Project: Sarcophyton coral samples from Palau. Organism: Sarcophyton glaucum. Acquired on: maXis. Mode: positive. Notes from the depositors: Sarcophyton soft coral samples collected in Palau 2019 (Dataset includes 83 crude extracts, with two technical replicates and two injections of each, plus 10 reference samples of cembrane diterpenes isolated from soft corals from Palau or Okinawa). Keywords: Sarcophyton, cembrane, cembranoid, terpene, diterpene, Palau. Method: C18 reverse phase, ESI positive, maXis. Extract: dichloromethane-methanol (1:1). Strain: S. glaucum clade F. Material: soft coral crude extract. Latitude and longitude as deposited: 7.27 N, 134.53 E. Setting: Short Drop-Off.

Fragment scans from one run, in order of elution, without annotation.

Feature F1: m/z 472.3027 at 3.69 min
strong (>30%): 408.304 469.447 470.450
medium (5-30%): 105.040 135.094 140.042 341.201 343.212 409.305 472.304
weak (<5%): 365.203 431.174

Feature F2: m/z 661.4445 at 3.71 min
strong (>30%): 341.199 343.215
medium (5-30%): 339.183 342.202 344.218
weak (<5%): 357.196

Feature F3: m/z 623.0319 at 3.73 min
strong (>30%): 540.004 623.031
medium (5-30%): 289.931 331.943 351.951 393.966 413.969 415.966 455.983 475.989 477.985 541.008 558.015
weak (<5%): 353.947 457.978

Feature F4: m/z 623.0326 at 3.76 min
strong (>30%): 477.987 540.005 623.032
medium (5-30%): 331.944 351.950 353.947 393.964 413.971 415.965 455.985 457.978 475.989 541.007 558.015
weak (<5%): 289.931 478.988

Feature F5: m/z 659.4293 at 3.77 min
strong (>30%): 341.199
medium (5-30%): 339.184 342.203 343.214

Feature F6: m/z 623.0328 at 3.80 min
strong (>30%): 540.004 623.032
medium (5-30%): 289.932 331.945 393.964 413.969 415.966 455.984 457.977 475.990 477.985 541.006 558.015
weak (<5%): 351.953 559.019

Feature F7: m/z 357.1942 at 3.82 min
strong (>30%): 197.112 355.180 355.212 357.194
medium (5-30%): 93.037 105.038 107.056 117.041 119.056 121.073 131.058 143.058 145.075 147.055 147.093 151.050 155.061 169.079 171.095 181.078 185.075 185.109 187.093 195.098 215.124 217.100 313.167 325.169

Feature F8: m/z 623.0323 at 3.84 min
strong (>30%): 477.986 540.004 623.031
medium (5-30%): 319.177 331.943 351.950 393.962 413.971 415.965 455.983 475.989 541.008 558.015
weak (<5%): 269.922 289.930 290.914 457.981

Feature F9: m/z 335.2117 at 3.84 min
strong (>30%): 91.020 93.037 105.039 107.054 109.034 119.057 121.072 131.060 133.074 135.052 135.090 137.070 143.060 145.075 147.092 157.079 159.094 161.072 161.109 165.068 169.078 171.095 173.110 175.091 185.112 189.107 197.112 199.129

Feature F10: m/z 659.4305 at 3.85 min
strong (>30%): 341.199 343.213
medium (5-30%): 325.204 339.183 340.187 342.202 344.218 357.197
weak (<5%): 345.230

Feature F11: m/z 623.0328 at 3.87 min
strong (>30%): 477.984 540.004 623.032
medium (5-30%): 331.944 351.951 393.964 413.969 415.966 455.984 475.990 541.007 558.015
weak (<5%): 373.956 457.980

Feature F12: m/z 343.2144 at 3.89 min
strong (>30%): 341.198 343.214
medium (5-30%): 145.076
weak (<5%): 105.038 157.080 159.090 197.114

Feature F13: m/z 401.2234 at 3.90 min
strong (>30%): 341.199 399.208 401.223
medium (5-30%): 263.150 321.172 339.184 342.201 343.214 381.197
weak (<5%): 105.038 107.054 119.056 121.035 121.071 133.074 161.109 197.114 264.152 279.114 382.195

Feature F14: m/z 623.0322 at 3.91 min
strong (>30%): 477.986 540.004 558.014 623.033
medium (5-30%): 289.930 331.944 351.952 393.963 413.970 415.966 455.983 475.990 541.010
weak (<5%): 353.948 373.959 457.978

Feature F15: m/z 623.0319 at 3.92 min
strong (>30%): 540.004 623.032
medium (5-30%): 289.930 331.943 393.964 413.970 415.965 455.982 475.991 477.986 541.005 558.016
weak (<5%): 351.949 457.979 478.983

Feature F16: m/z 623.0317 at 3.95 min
strong (>30%): 477.986 540.004 623.031
medium (5-30%): 289.929 331.943 351.951 393.964 413.970 415.967 455.983 457.979 475.990 541.006 558.014
weak (<5%): 287.934

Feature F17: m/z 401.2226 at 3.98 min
strong (>30%): 339.184 341.197 399.208 401.223
medium (5-30%): 93.038 100.080 107.054 109.069 119.058 131.060 133.075 147.092 157.075 159.093 321.172 340.184 342.200 343.214 381.193
weak (<5%): 91.023 95.017 105.040 109.036 122.991 145.074 273.107 344.220 357.162

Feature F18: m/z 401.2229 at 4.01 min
strong (>30%): 341.197 343.215 399.208 401.222
medium (5-30%): 159.092 173.109 327.184 339.181 340.188 342.202 359.208 360.208
weak (<5%): 81.035 91.023 93.037 128.042 133.074 135.052 147.088 157.075 175.076 187.129 212.137 213.147 232.918 313.168 344.210 345.170

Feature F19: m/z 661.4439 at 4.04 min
strong (>30%): 341.199 343.214
medium (5-30%): 339.183 342.202 344.218 345.228

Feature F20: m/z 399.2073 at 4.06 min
strong (>30%): 339.183 341.198
medium (5-30%): 105.038 109.035 119.056 123.051 131.059 133.075 135.054 145.075 159.055 171.095 197.111 340.187 359.208
weak (<5%): 121.038 121.076 123.090 149.069 149.108 157.075 159.095 313.166 343.215

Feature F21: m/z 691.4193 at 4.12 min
strong (>30%): 355.179 357.194 359.210 373.191
medium (5-30%): 161.035 161.071 187.089 313.166 325.169 339.184 340.194 341.200 343.214 355.214 356.184 358.198 360.216 361.225 371.176 371.206 374.193 375.207 521.281
weak (<5%): 243.120 257.139 327.182 342.205 372.215

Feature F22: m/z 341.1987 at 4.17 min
strong (>30%): 339.184 341.199
medium (5-30%): 105.039 107.055 133.075 145.077 149.071 159.094 163.086
weak (<5%): 79.016 81.036 91.022 93.039 95.054 135.090 137.035 151.027 157.077 173.111 182.088 185.111 189.077 193.084 197.111 199.043 213.141 267.192 325.202

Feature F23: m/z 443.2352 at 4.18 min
strong (>30%): 323.187 383.211 443.235
medium (5-30%): 324.190 384.216 385.220

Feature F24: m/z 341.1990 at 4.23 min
strong (>30%): 339.181 341.199
medium (5-30%): 169.080
weak (<5%): 84.925 91.022 97.033 104.078 105.039 107.056 109.035 121.073 129.043 133.075 147.095 157.077 159.094 163.089 173.110 181.086 183.050 183.092 184.105 192.072 197.073 199.127 201.145 281.121 283.195

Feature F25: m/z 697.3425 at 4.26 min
strong (>30%): 697.342
medium (5-30%): 339.184 341.199 357.150 383.211 535.287
weak (<5%): 276.118 325.204 340.186 342.203 343.214 353.160 357.194 359.208 360.221 361.220 365.097 373.191 375.202 375.233 379.189 381.193 385.232 397.192 399.209 421.126 536.292 695.331

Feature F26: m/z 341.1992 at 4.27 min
strong (>30%): 339.183 341.198
medium (5-30%): 119.056
weak (<5%): 105.038 109.034 121.072 133.075 137.033 145.073 157.077 173.110 185.108 210.120

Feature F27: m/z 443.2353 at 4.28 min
strong (>30%): 323.188 383.211 443.235
medium (5-30%): 105.038 119.056 147.092 324.189 325.203 384.214 385.225
weak (<5%): 109.070 386.230

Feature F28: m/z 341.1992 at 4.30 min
strong (>30%): 339.182 341.199
medium (5-30%): 105.039 119.057 332.016
weak (<5%): 93.038 95.055 98.952 107.054 117.040 131.058 133.075 143.062 145.077 149.071 155.061 157.078 159.091 168.075 171.096 173.073 173.110 196.103 207.099 213.146 225.113 227.163

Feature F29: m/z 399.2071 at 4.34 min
strong (>30%): 341.199 399.207
medium (5-30%): 93.038 107.056 113.065 119.056 131.059 145.077 147.092 159.092 177.001 235.086 249.063 321.174 339.182 340.186 342.202 343.210 375.177 381.199 397.193
weak (<5%): 165.066 169.080 185.109 215.041 267.075 357.167 357.190

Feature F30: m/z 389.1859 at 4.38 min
strong (>30%): 389.186
medium (5-30%): 219.045 345.192
weak (<5%): 95.051 105.038 109.073 110.029 123.015 131.058 157.040 171.095 175.051 193.095 209.110 220.049 263.149 264.155 289.162 305.127 319.158 321.194 327.179 329.162 330.172 347.172 359.181 371.177 387.206

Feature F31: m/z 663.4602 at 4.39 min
strong (>30%): 343.215
medium (5-30%): 341.198 344.218 345.228

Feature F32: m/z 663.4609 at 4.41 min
strong (>30%): 343.215 344.218 345.229
medium (5-30%): 339.183 340.187 341.198 346.233
weak (<5%): 342.203

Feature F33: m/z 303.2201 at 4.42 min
strong (>30%): 81.035 91.022 93.037 95.052 105.038 107.055 109.071 119.056 121.072 131.058 133.074 135.090 143.059 145.075 147.091 149.071 151.087 157.077 159.093 161.108 163.087 171.094 173.110 175.089 185.111 187.128 303.218
medium (5-30%): 169.079

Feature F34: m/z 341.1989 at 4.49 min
strong (>30%): 339.182 341.198
weak (<5%): 81.039 93.037 105.040 119.058 121.077 133.074 135.090 147.092 149.071 159.093 171.096 175.126 183.095 185.115 197.111 239.162 267.197

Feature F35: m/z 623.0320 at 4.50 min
strong (>30%): 477.986 540.004 623.032
medium (5-30%): 331.944 393.963 413.971 415.965 455.983 457.978 475.990 541.006 558.015
weak (<5%): 289.931 351.949

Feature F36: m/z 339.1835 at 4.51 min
strong (>30%): 339.185
medium (5-30%): 105.040 109.071 143.060 159.056 161.107 337.168
weak (<5%): 91.020 93.038 95.053 98.954 107.055 119.055 121.069 131.058 133.073 135.087 146.080 147.091 149.107 158.087 161.002 175.087 175.132 181.081 185.109 261.176 265.131

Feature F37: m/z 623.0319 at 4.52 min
strong (>30%): 540.004 623.032
medium (5-30%): 331.942 351.951 393.962 413.969 415.967 455.982 475.990 477.984 541.007 558.015
weak (<5%): 287.933 289.931 457.977 478.985 559.016

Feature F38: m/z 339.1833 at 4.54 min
strong (>30%): 339.183
medium (5-30%): 93.036 95.052 105.040 107.056 109.033 119.057 121.036 121.075 129.042 131.057 133.075 135.051 135.092 140.997 145.076 147.009 147.090 149.070 159.049 159.091 163.127 171.093 175.089 181.105 188.092 191.054 337.168

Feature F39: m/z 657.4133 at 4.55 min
strong (>30%): 341.199
medium (5-30%): 339.184 342.203 343.214
weak (<5%): 340.187

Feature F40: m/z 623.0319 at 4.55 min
strong (>30%): 477.986 540.004 623.032
medium (5-30%): 289.930 331.945 351.951 393.963 413.971 415.966 455.983 475.989 541.007 558.016
weak (<5%): 291.925 329.953 457.978 478.987

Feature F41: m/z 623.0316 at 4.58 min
strong (>30%): 540.004 623.031
medium (5-30%): 331.944 351.952 393.965 413.971 415.967 455.982 475.990 477.984 541.006 558.015
weak (<5%): 289.931 457.977 559.018

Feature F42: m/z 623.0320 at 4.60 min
strong (>30%): 540.005 558.015 623.033
medium (5-30%): 331.943 351.952 393.963 413.972 415.966 455.984 475.989 477.985 541.008
weak (<5%): 289.931 457.980

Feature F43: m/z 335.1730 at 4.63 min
strong (>30%): 317.162 335.172
medium (5-30%): 93.036 133.073 145.075 263.151 295.176 318.164
weak (<5%): 107.055 157.076 167.048 319.163

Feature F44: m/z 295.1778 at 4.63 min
strong (>30%): 165.068 208.127 221.136 235.152 263.150 295.177
medium (5-30%): 123.052 151.050 152.058 161.073 163.052 207.119 209.134 236.157 264.154
weak (<5%): 119.057 135.053 175.090 222.141

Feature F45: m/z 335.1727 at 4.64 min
strong (>30%): 317.161 335.172
medium (5-30%): 91.021 93.037 95.054 105.039 107.054 109.072 119.057 121.036 121.073 123.052 131.059 133.074 135.052 137.068 143.061 145.075 147.091 157.078 159.093 161.072 165.067 175.088 201.108 203.087 295.179 318.164

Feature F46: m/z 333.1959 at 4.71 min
strong (>30%): 165.068 203.087
medium (5-30%): 93.037 109.071 119.056 135.053 137.070 149.072 166.072 177.069 189.069 191.086 205.102
weak (<5%): 107.055 175.089 217.104 283.154 301.169

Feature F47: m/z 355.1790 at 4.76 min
strong (>30%): 355.178
medium (5-30%): 133.072 135.054 156.056 169.077 173.113 353.164
weak (<5%): 104.077 109.034 117.043 121.073 123.053 131.056 141.046 145.076 150.982 158.075 165.069 171.053 171.094 175.086 181.060 197.060 269.064 297.132 313.135 339.182 353.204

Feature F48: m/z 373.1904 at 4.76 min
strong (>30%): 373.190
medium (5-30%): 159.093 371.177 371.211
weak (<5%): 93.037 105.037 116.956 117.038 121.073 131.056 135.091 143.057 144.991 145.078 147.053 157.032 159.059 161.075 169.081 170.083 171.094 177.071 183.098 185.110 191.081 195.098 197.115 215.125

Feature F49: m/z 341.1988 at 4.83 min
strong (>30%): 341.198
medium (5-30%): 339.184
weak (<5%): 81.036 95.017 95.053 105.039 107.057 109.071 110.031 117.040 119.055 121.072 131.058 133.073 142.056 143.059 144.064 145.080 149.070 157.077 161.110 169.081 180.073 189.079 197.115 209.114 285.202 323.188

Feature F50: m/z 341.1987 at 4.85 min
strong (>30%): 341.199
medium (5-30%): 339.184
weak (<5%): 81.035 91.022 105.039 107.054 109.072 110.032 119.056 121.036 131.056 133.074 145.074 147.090 151.050 157.078 159.094 169.078 171.094 173.073 173.110 177.138 181.083 183.011 185.114 193.079 197.110 199.130

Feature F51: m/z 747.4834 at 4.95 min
strong (>30%): 385.228
medium (5-30%): 325.202 369.196 383.213 386.231 387.242
weak (<5%): 373.188 388.249
